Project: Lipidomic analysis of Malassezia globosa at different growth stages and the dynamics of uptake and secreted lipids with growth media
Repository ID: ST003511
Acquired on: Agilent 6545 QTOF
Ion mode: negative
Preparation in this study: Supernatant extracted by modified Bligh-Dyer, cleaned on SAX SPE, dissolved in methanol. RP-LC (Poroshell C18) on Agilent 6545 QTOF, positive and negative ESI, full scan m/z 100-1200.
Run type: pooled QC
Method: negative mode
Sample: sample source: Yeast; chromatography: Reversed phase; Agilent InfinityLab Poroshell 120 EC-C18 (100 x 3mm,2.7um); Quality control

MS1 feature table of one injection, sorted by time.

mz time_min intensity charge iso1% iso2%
157.014 21.15 1.2e3 - - -
1571.327 21.15 1.0e3 1 79 -
149.009 21.16 1.6e3 - - -
371.067 21.16 1.2e3 - - -
1566.329 21.16 1.2e3 - - -
241.057 21.16 1.1e3 - - -
982.704 21.16 1.1e3 2 104 -
1760.417 21.16 3.2e3 - - -
1568.331 21.16 1.9e3 1 98 76
335.012 21.16 1.0e3 - - -
1453.338 21.17 2.1e3 1 143 -
297.048 21.17 1.6e3 - - -
1718.417 21.17 1.0e3 - - -
1567.331 21.18 1.5e3 - - -
593.132 21.19 1.0e3 - - -
453.298 21.20 1.1e3 - - -
490.317 21.20 1.1e3 - - -
147.008 21.21 1.5e3 - - -
453.292 21.22 1.1e3 - - -
826.631 21.22 1.1e3 - - -
517.321 21.23 1.8e3 - - -
825.630 21.23 1.2e3 - - -
1027.868 21.23 1.0e3 - - -
218.928 21.24 1.7e3 - - -
113.004 21.24 1.4e3 - - -
248.971 21.24 1.1e3 - - -
461.311 21.25 3.2e3 - - -
163.003 21.26 1.2e3 - - -
205.014 21.26 1.9e3 - - -
118.996 21.26 1.6e3 - - -
206.014 21.27 1.1e3 - - -
415.320 21.28 1.6e3 - - -
218.031 21.29 1.2e3 - - -
134.865 21.32 1.1e3 - - -
186.007 21.33 2.1e3 - - -
769.623 21.33 1.2e3 - - -
202.999 21.33 1.2e3 - - -
261.004 21.34 1.2e3 - - -
191.000 21.35 1.9e3 - - -
446.320 21.35 1.8e3 - - -
290.054 21.35 1.6e3 - - -
114.005 21.35 1.3e3 - - -
1440.192 21.35 1.2e3 1 118 -
187.004 21.35 2.4e3 - - -
762.603 21.35 2.2e3 1 51 -
134.895 21.35 1.9e3 - - -
415.323 21.35 1.8e3 - - -
444.321 21.35 1.8e3 - - -
472.317 21.35 1.6e3 - - -
399.312 21.35 1.4e3 - - -
313.218 21.35 1.2e3 - - -
487.363 21.35 1.1e3 - - -
813.600 21.35 1.1e3 - - -
445.319 21.36 3.1e3 - - -
527.449 21.36 1.8e3 1 37 -
566.382 21.36 1.7e3 1 43 -
1500.158 21.36 1.3e3 1 126 -
275.056 21.36 1.3e3 - - -
1454.336 21.36 1.3e3 - - -
413.310 21.36 1.1e3 - - -
460.333 21.36 1.1e3 - - -
165.041 21.36 2.4e3 - - -
456.303 21.36 2.3e3 - - -
115.002 21.36 1.7e3 - - -
461.331 21.36 1.2e3 1 36 52
1439.191 21.36 1.2e3 - - -
1456.334 21.36 1.2e3 - - -
255.233 21.36 1.1e3 - - -
165.001 21.36 1.1e3 - - -
223.028 21.37 3.1e3 - - -
313.079 21.37 2.1e3 1 30 -
418.326 21.37 1.8e3 - - -
145.049 21.37 1.5e3 - - -
132.867 21.37 1.3e3 - - -
205.052 21.37 1.1e3 - - -
501.363 21.37 1.1e3 - - -
761.600 21.37 3.1e3 - - -
565.380 21.37 3.0e3 - - -
204.000 21.37 3.0e3 - - -
232.013 21.37 2.2e3 - - -
105.017 21.37 2.0e3 - - -
218.052 21.37 1.9e3 - - -
291.052 21.37 1.8e3 - - -
428.272 21.37 1.4e3 - - -
144.052 21.37 1.1e3 - - -
509.317 21.37 1.1e3 - - -
1502.157 21.38 1.4e3 1 83 -
813.602 21.38 1.0e3 1 55 -
783.564 21.39 1.3e3 - - -
161.004 21.40 1.0e3 - - -
104.021 21.40 1.2e3 - - -
233.009 21.41 2.1e3 - - -
147.009 21.44 1.6e3 - - -
128.002 21.44 1.2e3 - - -
128.998 21.45 1.2e3 - - -
248.971 21.47 1.1e3 - - -
219.029 21.47 1.1e3 - - -
146.012 21.50 1.2e3 - - -
207.011 21.50 1.0e3 - - -
163.003 21.54 1.5e3 - - -
